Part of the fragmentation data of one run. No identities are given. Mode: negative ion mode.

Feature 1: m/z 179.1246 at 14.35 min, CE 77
136.100 ... 999
179.125 ... 81
42.018 ... 49

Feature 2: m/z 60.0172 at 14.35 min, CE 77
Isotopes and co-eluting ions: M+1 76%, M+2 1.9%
60.017 ... 999

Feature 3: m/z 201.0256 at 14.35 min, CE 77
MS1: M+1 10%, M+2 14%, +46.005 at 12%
59.014 ... 999
201.026 ... 89
157.036 ... 76
191.818 ... 54
98.124 ... 50
134.937 ... 50
83.022 ... 45

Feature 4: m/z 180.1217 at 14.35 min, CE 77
136.100 ... 999
137.097 ... 908
84.288 ... 371
151.606 ... 322
105.859 ... 300
122.262 ... 296
55.555 ... 291
51.128 ... 282

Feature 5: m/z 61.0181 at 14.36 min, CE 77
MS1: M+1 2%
61.018 ... 999

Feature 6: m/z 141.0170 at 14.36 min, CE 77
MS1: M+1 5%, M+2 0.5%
59.014 ... 999

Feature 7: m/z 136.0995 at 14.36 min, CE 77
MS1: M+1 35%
136.100 ... 999
73.095 ... 36
96.017 ... 36

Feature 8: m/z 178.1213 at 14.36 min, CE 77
135.096 ... 999
136.100 ... 263
92.108 ... 69
168.846 ... 63

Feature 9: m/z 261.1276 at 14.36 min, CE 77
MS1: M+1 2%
136.100 ... 999
179.124 ... 288
168.507 ... 63
218.694 ... 61
118.221 ... 58

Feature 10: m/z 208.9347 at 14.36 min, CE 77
81.713 ... 999
70.148 ... 962
55.052 ... 895

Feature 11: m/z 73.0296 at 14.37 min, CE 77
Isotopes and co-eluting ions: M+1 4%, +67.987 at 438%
73.030 ... 999
72.993 ... 53

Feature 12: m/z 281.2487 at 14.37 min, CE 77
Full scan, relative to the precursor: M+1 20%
281.248 ... 999
156.873 ... 120

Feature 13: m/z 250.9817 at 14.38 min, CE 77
101.596 ... 999
56.380 ... 995
60.399 ... 992
241.283 ... 908
182.677 ... 899
115.728 ... 846
176.606 ... 841

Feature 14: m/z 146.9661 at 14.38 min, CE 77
61.988 ... 999

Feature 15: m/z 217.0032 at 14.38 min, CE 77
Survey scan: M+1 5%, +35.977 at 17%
59.014 ... 999
174.993 ... 231
217.004 ... 83
170.939 ... 51
109.009 ... 51

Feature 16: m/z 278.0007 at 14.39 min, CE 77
59.827 ... 999
148.850 ... 988
74.752 ... 977
71.766 ... 944
172.398 ... 936
175.284 ... 928
129.236 ... 927

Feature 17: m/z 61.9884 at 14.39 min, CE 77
61.988 ... 999
45.994 ... 62

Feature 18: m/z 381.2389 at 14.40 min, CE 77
136.100 ... 999
179.125 ... 513
54.042 ... 153
79.966 ... 133
117.870 ... 118

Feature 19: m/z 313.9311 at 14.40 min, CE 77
61.989 ... 999
204.992 ... 200
99.097 ... 188
237.140 ... 175

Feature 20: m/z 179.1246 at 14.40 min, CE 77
136.100 ... 999
179.125 ... 80
42.018 ... 47

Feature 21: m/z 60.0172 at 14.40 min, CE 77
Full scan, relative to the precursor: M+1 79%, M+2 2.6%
60.017 ... 999

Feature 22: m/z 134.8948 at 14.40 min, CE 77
134.895 ... 999
99.926 ... 102
84.256 ... 32
56.502 ... 32

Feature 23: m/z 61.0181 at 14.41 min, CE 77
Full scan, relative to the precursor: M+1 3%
61.018 ... 999
60.993 ... 7

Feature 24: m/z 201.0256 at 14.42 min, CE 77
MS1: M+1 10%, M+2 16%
59.014 ... 999
73.135 ... 75
157.037 ... 70
175.911 ... 70

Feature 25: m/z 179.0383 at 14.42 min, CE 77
136.100 ... 999
42.018 ... 72

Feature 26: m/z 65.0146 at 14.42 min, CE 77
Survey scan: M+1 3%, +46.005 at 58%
65.015 ... 999
49.774 ... 47

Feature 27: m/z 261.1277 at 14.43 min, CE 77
136.100 ... 999
179.126 ... 282
78.960 ... 110
218.078 ... 106
106.006 ... 92
130.166 ... 88

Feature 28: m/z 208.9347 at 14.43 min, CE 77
168.146 ... 999
143.920 ... 799
155.197 ... 792
80.920 ... 768
186.963 ... 767
68.029 ... 765
135.977 ... 741
178.030 ... 733
184.083 ... 729
124.852 ... 725
62.896 ... 718
105.060 ... 717
95.941 ... 700
90.943 ... 699
109.043 ... 681
94.981 ... 677
54.926 ... 649
53.053 ... 645
69.068 ... 634
119.146 ... 633
130.021 ... 633
94.972 ... 631
59.014 ... 624

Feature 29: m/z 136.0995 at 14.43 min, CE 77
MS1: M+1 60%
136.100 ... 999
84.047 ... 90
85.095 ... 84
85.102 ... 82
79.932 ... 69

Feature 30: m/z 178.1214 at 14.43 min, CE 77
135.096 ... 999
136.099 ... 263
42.018 ... 173
86.888 ... 121

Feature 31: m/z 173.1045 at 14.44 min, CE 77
154.948 ... 999
131.083 ... 728
76.970 ... 279
136.937 ... 65
71.102 ... 45
85.924 ... 42
49.982 ... 41

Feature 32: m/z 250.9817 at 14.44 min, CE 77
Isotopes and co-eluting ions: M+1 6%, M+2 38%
95.297 ... 999
105.165 ... 998
55.241 ... 857
158.016 ... 774
114.836 ... 737
64.135 ... 676
50.541 ... 648

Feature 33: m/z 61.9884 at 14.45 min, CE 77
61.988 ... 999
45.994 ... 65

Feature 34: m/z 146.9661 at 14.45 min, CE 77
61.988 ... 999

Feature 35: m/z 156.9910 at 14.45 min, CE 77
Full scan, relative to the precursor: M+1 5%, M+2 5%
59.014 ... 999
82.972 ... 94
47.150 ... 90
143.466 ... 87
46.379 ... 78

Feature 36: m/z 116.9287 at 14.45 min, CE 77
116.929 ... 999
99.926 ... 365
73.030 ... 122
55.939 ... 26

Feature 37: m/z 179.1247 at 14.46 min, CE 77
136.100 ... 999
179.124 ... 74
42.018 ... 43

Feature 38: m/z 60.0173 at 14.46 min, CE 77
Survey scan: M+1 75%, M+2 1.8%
60.017 ... 999

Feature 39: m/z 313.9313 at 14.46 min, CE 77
61.988 ... 999
57.171 ... 167
90.500 ... 159
150.691 ... 159
104.555 ... 155
186.543 ... 153
230.917 ... 150
139.193 ... 148
95.118 ... 132

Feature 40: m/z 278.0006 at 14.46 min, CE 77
61.989 ... 999
86.792 ... 605

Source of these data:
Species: Escherichia coli
Acquired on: Thermo Orbitrap Exploris 240
Preparation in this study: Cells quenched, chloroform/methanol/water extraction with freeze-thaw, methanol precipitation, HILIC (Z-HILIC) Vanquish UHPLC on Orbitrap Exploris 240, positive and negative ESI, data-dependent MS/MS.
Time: 0 h
Strain: clinical isolate
Dose: 4x MIC
Material: bacterial cell pellet
Study: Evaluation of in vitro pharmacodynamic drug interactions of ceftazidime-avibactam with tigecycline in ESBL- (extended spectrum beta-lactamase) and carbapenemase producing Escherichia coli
